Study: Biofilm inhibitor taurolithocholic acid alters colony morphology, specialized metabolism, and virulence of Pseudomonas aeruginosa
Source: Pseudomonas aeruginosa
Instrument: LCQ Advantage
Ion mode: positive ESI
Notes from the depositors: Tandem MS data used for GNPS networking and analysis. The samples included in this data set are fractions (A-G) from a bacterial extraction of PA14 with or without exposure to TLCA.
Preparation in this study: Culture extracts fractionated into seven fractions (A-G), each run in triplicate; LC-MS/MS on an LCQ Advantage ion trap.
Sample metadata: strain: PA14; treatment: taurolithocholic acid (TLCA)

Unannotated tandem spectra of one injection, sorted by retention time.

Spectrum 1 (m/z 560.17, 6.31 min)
mz,intensity
244.91,52
315.88,30
391.98,100
412.74,5
541.81,9

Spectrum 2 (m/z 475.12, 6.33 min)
mz,intensity
136.01,8
196.71,16
260.82,25
261.96,6
278.81,43
331.82,9
359.96,100
369.98,5
375.90,34
447.13,4

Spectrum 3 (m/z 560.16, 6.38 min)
mz,intensity
244.90,37
315.94,25
391.96,100
413.04,6
489.02,6
541.93,10

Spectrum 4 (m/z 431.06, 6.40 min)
mz,intensity
168.81,13
244.83,5
262.92,45
287.93,4
315.93,100
359.99,9

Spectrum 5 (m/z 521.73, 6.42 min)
mz,intensity
247.11,30
260.90,46
341.17,46
351.28,42
368.79,35
401.85,49
407.99,38
417.81,39
435.65,38
449.10,34
451.46,100
483.66,44
503.16,84
516.07,55

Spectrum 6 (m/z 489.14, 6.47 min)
mz,intensity
210.78,23
243.93,19
244.90,14
260.89,19
278.92,36
341.03,20
342.02,6
373.94,100
375.97,26
470.99,4

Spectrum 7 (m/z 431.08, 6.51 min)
mz,intensity
168.78,11
244.95,6
262.93,34
287.94,8
315.90,100
359.96,8
413.03,4

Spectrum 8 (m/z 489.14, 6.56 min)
mz,intensity
210.81,23
244.00,15
244.81,9
260.85,20
261.86,5
278.88,40
340.91,13
341.95,6
373.96,100
376.00,20
391.98,5

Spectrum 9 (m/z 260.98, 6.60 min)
mz,intensity
106.98,5
135.95,100
146.83,9
154.93,22
215.90,7
232.92,64

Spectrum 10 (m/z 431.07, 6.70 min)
mz,intensity
168.76,16
262.93,40
287.84,9
315.93,100
360.03,5

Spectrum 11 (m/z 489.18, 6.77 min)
mz,intensity
210.81,20
243.93,12
244.86,5
260.82,17
261.90,5
278.88,39
325.95,4
340.98,5
345.90,5
373.96,100
375.99,20
392.02,5
470.91,8

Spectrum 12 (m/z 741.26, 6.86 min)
mz,intensity
229.91,5
336.93,14
364.93,18
467.14,13
484.07,29
512.07,100
577.19,5
594.11,11
627.17,6
706.31,9
723.06,5
724.20,62

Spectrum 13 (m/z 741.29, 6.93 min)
mz,intensity
229.92,6
337.06,8
365.00,17
467.10,11
484.15,41
494.04,8
496.96,7
512.09,100
577.27,6
594.15,13
627.15,5
706.25,6
723.20,5
724.19,72

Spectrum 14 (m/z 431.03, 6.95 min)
mz,intensity
168.80,15
244.80,5
262.88,31
287.95,7
315.91,100
360.06,7

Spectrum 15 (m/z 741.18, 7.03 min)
mz,intensity
229.99,7
337.02,11
365.01,18
467.01,19
484.15,35
496.99,4
512.10,100
594.14,13
627.13,8
706.22,5
723.26,5
724.23,49

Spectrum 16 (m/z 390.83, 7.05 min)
mz,intensity
112.73,4
148.99,100
166.71,44
256.37,4
260.38,17
274.91,5
278.74,63
323.39,4
345.81,7
374.16,6
381.83,57
382.72,11

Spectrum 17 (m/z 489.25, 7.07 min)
mz,intensity
210.16,4
210.81,22
244.15,9
244.94,13
260.34,7
260.98,29
278.95,52
326.00,6
341.11,5
373.95,100
376.00,26
392.03,5
437.63,5
470.88,5

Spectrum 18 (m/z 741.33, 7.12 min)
mz,intensity
229.92,7
336.96,11
364.98,17
439.11,5
467.10,7
484.09,39
494.15,6
512.12,100
594.10,13
609.11,6
627.19,5
706.24,8
723.44,7
724.19,62

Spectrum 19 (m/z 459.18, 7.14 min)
mz,intensity
196.86,28
262.97,17
360.04,100

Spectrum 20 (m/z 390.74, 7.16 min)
mz,intensity
148.99,75
166.74,34
260.08,6
260.72,7
278.75,51
332.84,6
345.87,7
367.52,7
372.96,5
381.78,100
382.76,6

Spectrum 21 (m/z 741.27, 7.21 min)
mz,intensity
230.00,6
337.03,11
364.96,18
424.99,4
439.16,9
467.03,12
484.16,50
496.79,4
512.11,100
577.08,4
594.19,18
609.18,8
723.35,5
724.22,75

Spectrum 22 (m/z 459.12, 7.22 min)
mz,intensity
168.80,4
196.79,28
262.99,23
360.05,100

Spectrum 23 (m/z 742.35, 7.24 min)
mz,intensity
364.93,8
484.17,15
485.19,7
497.01,6
512.16,100
513.17,23
594.27,6
609.07,5
627.20,4
706.08,5
723.29,7
724.23,66
725.18,18

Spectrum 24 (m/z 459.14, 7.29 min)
mz,intensity
168.91,4
196.83,24
262.96,15
360.03,100

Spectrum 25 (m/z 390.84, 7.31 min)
mz,intensity
149.01,100
166.17,8
166.79,36
260.45,9
278.76,50
345.84,20
373.08,7
381.73,92
382.85,12

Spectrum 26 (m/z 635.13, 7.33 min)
mz,intensity
296.05,7
314.03,41
418.92,6
427.00,29
599.14,6
617.13,100

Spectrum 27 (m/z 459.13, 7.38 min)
mz,intensity
196.79,18
262.97,18
293.98,5
360.05,100

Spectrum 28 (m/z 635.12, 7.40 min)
mz,intensity
295.94,10
314.03,36
418.87,8
427.04,25
487.70,5
599.20,6
617.11,100

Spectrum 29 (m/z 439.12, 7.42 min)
mz,intensity
182.83,5
210.10,4
210.83,87
228.97,21
295.88,5
323.90,95
326.01,100

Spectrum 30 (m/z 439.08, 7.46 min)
mz,intensity
182.81,12
210.82,67
228.95,16
323.33,5
323.96,100
326.01,91

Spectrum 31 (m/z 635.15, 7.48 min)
mz,intensity
295.86,9
314.00,48
418.85,8
427.06,30
487.71,11
599.18,9
617.16,100

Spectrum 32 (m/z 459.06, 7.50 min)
mz,intensity
196.79,27
262.95,17
359.44,4
360.05,100

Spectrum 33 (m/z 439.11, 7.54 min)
mz,intensity
182.75,10
210.81,66
228.92,23
323.93,99
326.00,100
421.10,4

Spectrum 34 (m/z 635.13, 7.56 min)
mz,intensity
295.95,8
313.97,47
390.83,4
418.81,5
427.01,21
488.02,5
617.14,100

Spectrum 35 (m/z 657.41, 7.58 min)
mz,intensity
449.17,6
538.21,6
556.28,100
557.32,6
595.35,35
613.31,16
639.28,45
640.24,5
657.29,56

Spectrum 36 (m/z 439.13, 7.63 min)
mz,intensity
182.66,11
210.78,56
228.91,21
323.91,100
325.99,84
420.99,5

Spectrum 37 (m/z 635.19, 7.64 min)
mz,intensity
295.97,7
313.94,40
418.90,10
427.02,33
488.02,8
599.12,4
617.12,100

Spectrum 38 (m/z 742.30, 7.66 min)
mz,intensity
229.88,6
336.96,7
365.03,14
484.19,23
485.14,6
494.24,6
497.07,13
512.12,100
513.16,29
594.13,13
627.22,9
723.23,12
724.22,78
725.18,24

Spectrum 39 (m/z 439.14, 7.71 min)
mz,intensity
182.81,8
210.81,71
228.90,23
295.83,4
323.93,86
326.01,100

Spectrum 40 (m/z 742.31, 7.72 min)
mz,intensity
336.90,6
365.04,12
467.11,7
484.14,16
485.10,6
494.06,6
497.18,11
512.11,100
513.14,21
593.99,6
706.49,4
723.16,10
724.23,78
725.24,21

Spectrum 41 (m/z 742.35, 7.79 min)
mz,intensity
337.08,5
365.00,12
467.05,4
484.13,19
485.21,6
497.09,7
512.11,100
513.14,18
594.10,5
627.19,5
723.50,10
724.25,77
725.24,26

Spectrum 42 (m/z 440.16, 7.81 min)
mz,intensity
182.83,6
210.86,49
211.83,4
228.93,21
323.91,100
324.93,12
325.96,69
326.99,17
337.29,4

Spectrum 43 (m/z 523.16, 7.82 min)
mz,intensity
232.89,5
244.87,11
260.82,27
262.95,25
359.96,10
407.93,100

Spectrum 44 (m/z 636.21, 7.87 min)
mz,intensity
210.82,4
295.86,6
313.92,25
315.14,15
420.02,11
427.15,18
428.12,21
488.75,12
600.06,23
603.51,14
605.98,7
617.18,42
618.19,100
629.08,7

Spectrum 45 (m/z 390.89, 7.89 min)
mz,intensity
148.96,92
166.73,51
260.63,10
278.74,51
345.60,7
346.21,5
353.89,4
381.82,100
382.79,5

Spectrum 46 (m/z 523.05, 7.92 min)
mz,intensity
232.87,5
244.90,8
260.86,26
262.94,20
359.92,9
407.95,100

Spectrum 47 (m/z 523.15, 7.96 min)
mz,intensity
232.83,5
244.83,8
260.87,30
262.94,19
359.98,9
407.24,4
407.97,100
425.89,5

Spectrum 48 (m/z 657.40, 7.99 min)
mz,intensity
538.18,5
556.26,100
557.35,10
595.37,32
613.24,17
639.30,48
657.25,72

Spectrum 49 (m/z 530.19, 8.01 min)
mz,intensity
154.83,19
228.97,17
239.90,10
244.87,17
286.00,73
301.95,16
364.98,12
371.03,18
383.04,100
393.12,25
417.01,14
443.11,12
484.11,18
512.12,78

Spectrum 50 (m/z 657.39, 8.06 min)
mz,intensity
449.19,5
538.20,7
556.26,100
557.30,6
595.35,30
613.32,17
639.25,47
657.30,62

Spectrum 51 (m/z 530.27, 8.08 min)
mz,intensity
154.68,12
216.96,10
228.92,25
244.86,11
267.84,10
285.94,67
301.86,11
383.06,100
393.09,32
417.02,14
443.06,10
484.09,17
494.02,8
512.13,66

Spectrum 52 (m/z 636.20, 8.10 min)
mz,intensity
296.72,7
313.87,29
315.11,16
392.08,8
427.14,19
428.00,12
488.64,5
553.46,5
571.06,5
591.16,9
600.00,13
617.24,34
618.23,100

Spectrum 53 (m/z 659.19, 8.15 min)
mz,intensity
226.81,12
228.92,5
316.07,9
343.96,97
374.05,5
491.11,100
542.06,15
556.40,4
557.35,18
588.13,8
596.41,10
615.19,5
640.25,11
641.38,15

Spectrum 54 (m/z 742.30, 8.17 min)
mz,intensity
230.02,8
365.08,10
365.95,4
467.12,6
484.08,18
485.18,6
497.07,11
512.10,100
513.13,21
594.12,13
706.31,4
723.22,9
724.21,71
725.27,15

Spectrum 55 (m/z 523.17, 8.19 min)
mz,intensity
232.93,6
244.97,9
260.81,27
262.92,21
359.83,13
407.94,100
426.13,4

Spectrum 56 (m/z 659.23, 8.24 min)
mz,intensity
226.85,20
228.83,7
244.78,8
315.87,7
343.98,100
373.94,9
491.08,95
542.07,18
556.56,5
557.39,5
588.08,7
640.30,4
641.22,11

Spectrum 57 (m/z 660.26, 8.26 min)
mz,intensity
226.89,13
228.92,7
316.09,11
343.99,88
345.01,12
373.86,5
491.10,100
492.10,22
542.15,19
588.16,6
641.21,14

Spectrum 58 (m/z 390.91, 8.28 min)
mz,intensity
112.65,5
148.99,100
166.73,49
260.39,13
277.83,6
278.75,53
345.88,5
381.76,49

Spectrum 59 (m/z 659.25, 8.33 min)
mz,intensity
226.83,22
228.80,8
315.90,12
344.03,100
373.97,6
491.04,79
542.11,20
588.20,5
641.21,13

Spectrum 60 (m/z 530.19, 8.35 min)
mz,intensity
154.78,11
216.88,9
228.90,22
239.82,9
244.89,21
285.96,65
301.99,13
371.00,15
383.06,100
393.12,26
417.14,12
443.01,13
484.18,15
512.10,81

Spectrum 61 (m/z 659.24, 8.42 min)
mz,intensity
226.92,21
228.72,7
315.92,10
343.96,92
373.99,4
491.07,100
514.13,5
541.97,16
588.04,7
641.12,11

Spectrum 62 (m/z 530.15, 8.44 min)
mz,intensity
154.75,18
228.98,16
244.85,16
285.92,82
301.90,14
364.81,8
371.06,9
383.04,100
393.12,21
398.96,13
417.18,7
443.21,18
483.98,13
512.11,71

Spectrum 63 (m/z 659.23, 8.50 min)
mz,intensity
226.91,25
228.80,7
244.89,6
316.00,8
343.99,100
373.94,10
413.02,5
491.08,95
542.06,16
588.02,6
641.16,7

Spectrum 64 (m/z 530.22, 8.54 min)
mz,intensity
154.78,10
228.95,20
244.81,27
285.98,87
301.97,17
371.00,10
382.46,14
383.09,100
393.07,26
399.07,11
417.00,15
443.07,22
484.14,25
512.08,71

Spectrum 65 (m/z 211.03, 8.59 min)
mz,intensity
69.86,28
126.88,5
138.01,10
154.86,11
166.01,5
182.94,100
193.98,30
211.01,7

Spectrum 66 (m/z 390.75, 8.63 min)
mz,intensity
149.00,100
166.74,53
260.37,24
277.75,5
278.72,70
381.87,21

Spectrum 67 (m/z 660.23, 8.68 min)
mz,intensity
226.89,17
228.86,7
316.09,10
343.98,89
345.08,12
373.86,4
491.10,100
492.09,21
542.14,21
543.18,4
588.09,7
641.12,12

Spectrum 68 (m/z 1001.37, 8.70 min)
mz,intensity
337.08,9
364.96,16
484.22,6
512.04,7
528.11,9
577.20,20
594.16,93
609.14,5
724.26,10
741.27,39
744.28,26
772.29,74
983.20,6
984.33,100

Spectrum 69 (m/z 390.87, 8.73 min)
mz,intensity
112.62,6
149.00,100
166.79,44
260.54,11
278.73,59
346.18,4
381.91,20

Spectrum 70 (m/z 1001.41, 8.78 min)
mz,intensity
336.99,14
364.96,15
500.07,6
512.25,4
528.09,9
577.16,16
594.18,78
724.27,13
741.27,37
744.22,21
772.29,73
983.59,8
984.33,100

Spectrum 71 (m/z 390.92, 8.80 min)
mz,intensity
148.99,100
166.76,59
260.38,12
278.72,67
381.57,8

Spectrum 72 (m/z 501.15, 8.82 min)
mz,intensity
165.85,6
212.85,6
229.95,100
351.23,12
364.83,8
371.37,5
408.08,16
435.07,9
456.70,4
490.92,7

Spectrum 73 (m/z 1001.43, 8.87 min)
mz,intensity
337.01,12
364.95,26
484.10,6
512.12,13
528.07,11
562.07,6
577.15,18
594.18,93
724.26,9
741.28,34
744.29,25
772.28,89
983.53,8
984.33,100

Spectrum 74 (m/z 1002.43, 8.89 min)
mz,intensity
364.99,11
365.99,7
529.00,6
577.12,10
578.15,11
594.24,32
595.17,43
741.25,7
742.32,18
745.26,14
772.31,20
773.31,39
984.25,7
985.34,100

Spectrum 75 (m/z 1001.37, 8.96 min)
mz,intensity
337.04,12
365.01,14
528.12,11
577.09,24
593.53,6
594.18,51
723.49,5
724.36,7
741.25,28
744.31,23
772.25,70
838.10,6
983.66,12
984.39,100

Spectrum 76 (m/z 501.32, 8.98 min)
mz,intensity
212.89,11
229.91,100
230.99,10
262.40,4
311.50,4
337.22,6
366.02,10
398.81,5
408.26,12
421.34,5
435.51,11
467.30,7
482.14,8
499.78,7

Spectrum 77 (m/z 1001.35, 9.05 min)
mz,intensity
337.04,15
364.98,20
476.08,5
512.19,8
528.20,12
577.10,25
594.20,83
724.18,11
741.21,33
744.18,14
772.21,73
838.44,6
983.70,12
984.39,100

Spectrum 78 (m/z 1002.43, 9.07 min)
mz,intensity
337.00,16
364.99,7
577.19,8
578.16,16
594.29,31
595.18,44
741.39,9
742.30,27
744.24,9
745.29,26
772.34,16
773.26,63
984.45,11
985.37,100

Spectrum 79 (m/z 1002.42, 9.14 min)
mz,intensity
337.15,7
365.04,14
512.11,10
528.19,10
578.23,11
594.18,33
595.17,34
725.30,9
741.06,7
742.31,34
745.30,22
772.26,15
773.26,59
985.31,100

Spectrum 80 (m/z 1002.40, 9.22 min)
mz,intensity
337.13,6
337.88,6
365.03,11
528.27,5
577.06,15
578.21,6
594.15,35
595.21,39
741.24,8
742.35,26
745.22,14
772.31,6
773.29,57
985.35,100

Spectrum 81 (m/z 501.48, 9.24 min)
mz,intensity
229.88,100
230.92,16
311.63,4
337.96,5
354.75,6
407.94,11
431.18,6
435.11,18
458.31,10
473.99,23
501.09,12

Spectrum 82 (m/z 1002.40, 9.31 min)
mz,intensity
364.91,11
365.90,8
577.20,13
578.29,11
594.24,31
595.19,47
741.46,7
742.32,21
745.13,17
772.29,20
773.29,54
870.08,8
984.55,17
985.35,100

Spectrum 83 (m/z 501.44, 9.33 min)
mz,intensity
212.79,13
229.89,100
230.86,15
245.05,5
374.20,9
386.92,13
405.00,17
407.93,7
408.68,11
411.99,6
435.35,18
457.11,6
483.88,7

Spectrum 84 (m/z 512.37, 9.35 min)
mz,intensity
381.97,21
386.06,18
404.66,16
407.96,45
422.05,32
430.53,86
454.96,47
467.68,59
468.46,25
475.90,24
484.12,39
489.98,17
503.63,100
504.37,36

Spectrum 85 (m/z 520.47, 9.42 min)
mz,intensity
391.73,5
430.37,12
463.37,12
475.89,23
497.90,10
511.74,100
512.39,40

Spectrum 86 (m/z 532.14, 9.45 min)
mz,intensity
228.95,51
229.99,50
244.92,9
245.76,6
274.99,5
302.00,48
303.03,47
376.02,44
377.06,100
377.98,13
399.13,7
400.10,17
485.26,6
513.11,34

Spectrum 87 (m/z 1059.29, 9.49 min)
mz,intensity
336.76,23
365.01,100
528.17,9
529.13,36
568.27,53
581.10,9
651.61,14
681.83,30
744.44,20
772.49,24
799.21,70
970.30,16
984.47,43
1015.42,58

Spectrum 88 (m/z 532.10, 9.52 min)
mz,intensity
229.01,58
229.94,34
244.82,6
245.87,7
302.06,35
303.01,47
371.98,9
376.08,27
377.05,100
378.06,10
399.18,7
399.96,20
401.14,6
513.17,38

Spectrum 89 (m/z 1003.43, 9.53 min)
mz,intensity
365.00,6
365.99,12
528.04,6
578.34,9
594.19,7
595.18,24
596.24,40
743.39,21
745.20,10
746.31,16
773.16,15
774.24,32
985.59,6
986.36,100

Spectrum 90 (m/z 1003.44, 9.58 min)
mz,intensity
337.21,6
528.86,7
530.07,7
594.05,9
595.19,31
596.27,25
725.67,7
742.18,7
743.35,23
746.25,15
756.22,8
773.31,18
774.27,28
986.33,100

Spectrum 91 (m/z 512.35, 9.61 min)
mz,intensity
260.68,31
283.90,46
381.88,33
383.59,16
397.35,17
422.77,27
430.04,48
430.92,48
446.44,20
467.80,59
484.12,32
494.97,19
503.81,100
504.91,16
